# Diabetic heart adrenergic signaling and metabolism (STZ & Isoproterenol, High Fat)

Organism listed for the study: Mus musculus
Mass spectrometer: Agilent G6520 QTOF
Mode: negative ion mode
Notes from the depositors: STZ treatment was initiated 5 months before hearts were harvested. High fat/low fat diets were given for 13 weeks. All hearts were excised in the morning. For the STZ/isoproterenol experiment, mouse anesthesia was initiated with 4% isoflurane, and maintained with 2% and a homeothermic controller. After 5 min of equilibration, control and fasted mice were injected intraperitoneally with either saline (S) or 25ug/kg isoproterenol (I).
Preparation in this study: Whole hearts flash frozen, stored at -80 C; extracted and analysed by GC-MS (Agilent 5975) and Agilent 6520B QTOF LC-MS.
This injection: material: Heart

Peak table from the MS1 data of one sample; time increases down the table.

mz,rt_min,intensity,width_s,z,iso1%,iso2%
876.033,23.58,6.7e2,9,-,-,-
589.961,23.60,1.5e3,11,1,27,23
195.908,23.60,9.9e2,31,-,-,-
507.974,23.60,9.6e2,9,-,-,-
328.045,23.60,9.5e2,14,-,-,-
535.810,23.60,9.4e2,27,-,-,-
523.978,23.60,7.1e2,14,-,-,-
611.949,23.60,7.1e2,7,-,-,-
638.786,23.60,6.7e2,15,-,-,-
340.979,23.60,6.6e2,9,-,-,-
275.881,23.60,6.5e2,8,-,-,-
660.953,23.60,6.1e2,12,1,64,-
499.947,23.60,6.0e2,18,-,-,-
685.948,23.62,9.8e2,13,-,-,-
611.943,23.62,8.5e2,15,-,-,-
536.807,23.62,8.5e2,32,-,-,-
332.915,23.62,6.5e2,12,-,-,-
607.974,23.63,1.6e3,12,-,-,-
395.869,23.63,1.5e3,46,-,-,-
558.063,23.63,1.3e3,34,-,-,-
134.049,23.63,1.3e3,11,-,-,-
511.988,23.63,1.2e3,14,1,25,-
407.281,23.63,1.2e3,93,-,-,-
467.979,23.63,1.1e3,12,-,-,-
473.847,23.63,1.0e3,30,-,-,-
641.941,23.63,9.0e2,11,-,-,-
737.933,23.63,8.0e2,10,-,-,-
449.292,23.63,7.2e2,36,-,-,-
380.911,23.63,6.8e2,4,-,-,-
897.016,23.63,6.7e2,7,-,-,-
517.849,23.63,6.6e2,21,-,-,-
603.961,23.65,1.4e3,19,-,-,-
578.818,23.65,1.3e3,27,1,48,-
430.841,23.65,8.1e2,13,-,-,-
449.293,23.65,7.4e2,27,-,-,-
293.891,23.67,1.5e3,24,-,-,-
500.842,23.67,9.4e2,27,-,-,-
265.009,23.67,6.6e2,11,-,-,-
621.970,23.67,6.6e2,13,-,-,-
294.890,23.68,1.5e3,77,-,-,-
766.019,23.68,1.3e3,9,-,-,-
294.993,23.68,9.8e2,35,-,-,-
255.234,23.70,1.2e3,48,-,-,-
314.910,23.70,9.7e2,11,-,-,-
514.951,23.70,9.5e2,11,-,-,-
353.862,23.70,6.9e2,10,-,-,-
414.858,23.70,6.6e2,12,-,-,-
476.928,23.70,5.9e2,7,-,-,-
787.999,23.72,7.9e2,10,-,-,-
316.889,23.72,6.1e2,28,-,-,-
370.870,23.73,1.5e3,70,1,31,-
440.882,23.73,1.3e3,8,-,-,-
138.980,23.73,9.5e2,19,-,-,-
514.945,23.73,8.2e2,22,-,-,-
536.894,23.73,7.5e2,13,-,-,-
332.907,23.73,7.0e2,9,-,-,-
440.888,23.75,1.3e3,11,-,-,-
463.271,23.75,7.0e2,11,-,-,-
111.009,23.77,1.2e3,13,-,-,-
594.778,23.77,7.6e2,27,-,-,-
116.953,23.78,1.6e3,8,-,-,-
438.949,23.78,1.4e3,7,-,-,-
344.004,23.78,9.6e2,14,-,-,-
259.020,23.78,8.1e2,18,-,-,-
380.915,23.78,7.9e2,13,-,-,-
366.991,23.80,1.1e3,16,-,-,-
700.967,23.80,7.6e2,11,-,-,-
424.952,23.81,1.3e3,15,-,-,-
241.012,23.83,1.3e3,15,-,-,-
439.883,23.83,6.5e2,10,-,-,-
371.977,23.83,6.3e2,24,-,-,-
332.913,23.83,6.2e2,24,-,-,-
399.956,23.83,6.0e2,10,-,-,-
273.884,23.85,1.0e3,44,-,-,-
558.069,23.85,1.0e3,12,-,-,-
362.947,23.85,7.3e2,10,-,-,-
294.997,23.85,6.9e2,7,-,-,-
293.894,23.86,1.1e3,14,-,-,-
503.276,23.86,5.9e2,46,-,-,-
338.898,23.88,1.5e3,76,-,-,-
260.920,23.88,1.4e3,112,-,-,-
418.928,23.88,1.1e3,16,-,-,-
743.052,23.88,9.4e2,7,-,-,-
275.106,23.88,6.0e2,26,-,-,-
287.917,23.90,1.1e3,6,-,-,-
276.931,23.90,8.4e2,21,-,-,-
446.938,23.90,6.9e2,20,-,-,-
450.949,23.90,6.4e2,15,-,-,-
265.010,23.90,6.3e2,7,-,-,-
314.905,23.91,1.2e3,17,-,-,-
318.888,23.93,1.3e3,16,-,-,-
302.929,23.93,6.6e2,19,-,-,-
314.906,23.95,1.5e3,57,-,-,-
440.876,23.95,1.5e3,15,-,-,-
197.959,23.95,8.3e2,16,-,-,-
209.934,23.95,8.1e2,6,-,-,-
176.977,23.95,6.4e2,23,-,-,-
356.997,23.95,5.9e2,30,-,-,-
254.906,23.96,6.2e2,18,-,-,-
397.543,24.03,8.3e2,9,-,-,-
290.905,24.03,7.4e2,37,-,-,-
294.895,24.05,1.1e3,8,-,-,-
365.888,24.05,6.4e2,14,-,-,-
313.909,24.06,9.4e2,65,-,-,-
195.907,24.08,6.6e2,27,-,-,-
366.890,24.11,1.3e3,47,-,-,-
174.059,24.11,8.0e2,75,-,-,-
276.929,24.11,7.3e2,10,-,-,-
380.904,24.13,9.9e2,34,-,-,-
233.049,24.15,1.0e3,10,-,-,-
177.040,24.15,7.1e2,15,-,-,-
275.219,24.15,6.1e2,11,-,-,-
235.923,24.16,8.5e2,22,-,-,-
152.940,24.16,7.9e2,8,-,-,-
441.872,24.16,6.2e2,16,-,-,-
517.855,24.18,6.1e2,11,-,-,-
449.289,24.20,6.2e2,40,-,-,-
132.930,24.21,6.2e2,51,-,-,-
276.935,24.23,1.0e3,13,-,-,-
366.886,24.25,1.3e3,15,1,25,-
208.071,24.25,6.3e2,22,-,-,-
268.902,24.26,9.6e2,42,-,-,-
209.935,24.26,7.5e2,32,-,-,-
138.942,24.26,6.9e2,5,-,-,-
134.972,24.26,6.0e2,12,-,-,-
283.268,24.28,6.2e2,11,-,-,-
358.884,24.30,7.9e2,7,-,-,-
338.897,24.33,1.6e3,36,-,-,-
134.896,24.35,8.8e2,76,-,-,-
293.891,24.36,1.3e3,59,-,-,-
176.895,24.36,7.4e2,4,-,-,-
216.914,24.36,6.6e2,10,-,-,-
365.891,24.36,6.3e2,23,-,-,-
280.905,24.36,6.3e2,8,-,-,-
98.953,24.41,6.4e2,55,-,-,-
652.045,24.43,1.4e3,10,-,-,-
197.956,24.43,7.2e2,14,-,-,-
652.049,24.44,8.9e2,7,-,-,-
216.917,24.46,8.7e2,27,-,-,-
137.937,24.46,7.5e2,39,-,-,-
297.824,24.46,6.4e2,25,-,-,-
828.996,24.48,6.7e2,14,-,-,-
276.932,24.49,8.8e2,9,-,-,-
191.019,24.51,1.1e3,11,-,-,-
273.884,24.54,1.1e3,58,-,-,-
1122.019,24.56,1.0e3,730,-,-,-
289.912,24.56,9.2e2,48,-,-,-
358.880,24.56,6.8e2,46,-,-,-
188.940,24.56,6.2e2,16,-,-,-
872.107,24.58,6.8e2,15,-,-,-
146.028,24.58,6.1e2,28,-,-,-
233.043,24.59,1.0e3,21,-,-,-
294.892,24.59,8.2e2,14,-,-,-
316.883,24.59,7.4e2,19,-,-,-
378.529,24.59,6.2e2,18,-,-,-
247.046,24.61,7.2e2,10,-,-,-
290.903,24.61,7.0e2,19,-,-,-
255.233,24.63,9.2e2,85,-,-,-
461.272,24.63,9.0e2,22,-,-,-
959.976,24.63,8.1e2,231,-,-,-
442.866,24.64,7.6e2,18,-,-,-
318.886,24.68,1.2e3,66,-,-,-
314.909,24.68,1.1e3,10,-,-,-
138.939,24.68,9.1e2,26,-,-,-
380.901,24.68,9.1e2,9,-,-,-
283.264,24.74,8.5e2,20,-,-,-
536.809,24.76,6.7e2,9,-,-,-
500.839,24.78,8.3e2,97,-,-,-
473.848,24.78,7.7e2,15,-,-,-
594.777,24.78,7.6e2,17,-,-,-
120.038,24.78,6.3e2,56,-,-,-
264.010,24.79,1.0e3,20,-,-,-
523.956,24.79,7.8e2,13,-,-,-
535.809,24.81,8.8e2,15,-,-,-
578.817,24.83,1.2e3,27,-,-,-
758.063,24.83,1.2e3,15,-,-,-
499.975,24.83,1.1e3,23,-,-,-
535.814,24.83,9.4e2,12,-,-,-
518.853,24.84,9.8e2,9,-,-,-
354.958,24.84,9.5e2,16,-,-,-
814.066,24.84,7.6e2,12,-,-,-
638.785,24.84,6.8e2,34,-,-,-
558.065,24.86,1.0e3,34,-,-,-
176.045,24.86,9.1e2,18,-,-,-
577.819,24.86,7.5e2,21,-,-,-
283.262,24.86,7.0e2,5,-,-,-
150.042,24.86,6.3e2,14,-,-,-
487.279,24.86,6.3e2,14,-,-,-
291.092,24.86,6.2e2,6,-,-,-
265.007,24.86,6.1e2,10,-,-,-
358.885,24.86,6.1e2,8,-,-,-
521.972,24.88,1.4e3,20,-,-,-
579.960,24.88,1.2e3,14,1,43,45
294.890,24.88,1.2e3,53,-,-,-
623.969,24.88,1.0e3,20,-,-,-
820.079,24.88,9.9e2,17,-,-,-
605.958,24.88,7.8e2,8,-,-,-
398.546,24.88,7.5e2,17,-,-,-
675.948,24.88,7.4e2,16,-,-,-
515.955,24.88,7.4e2,13,-,-,-
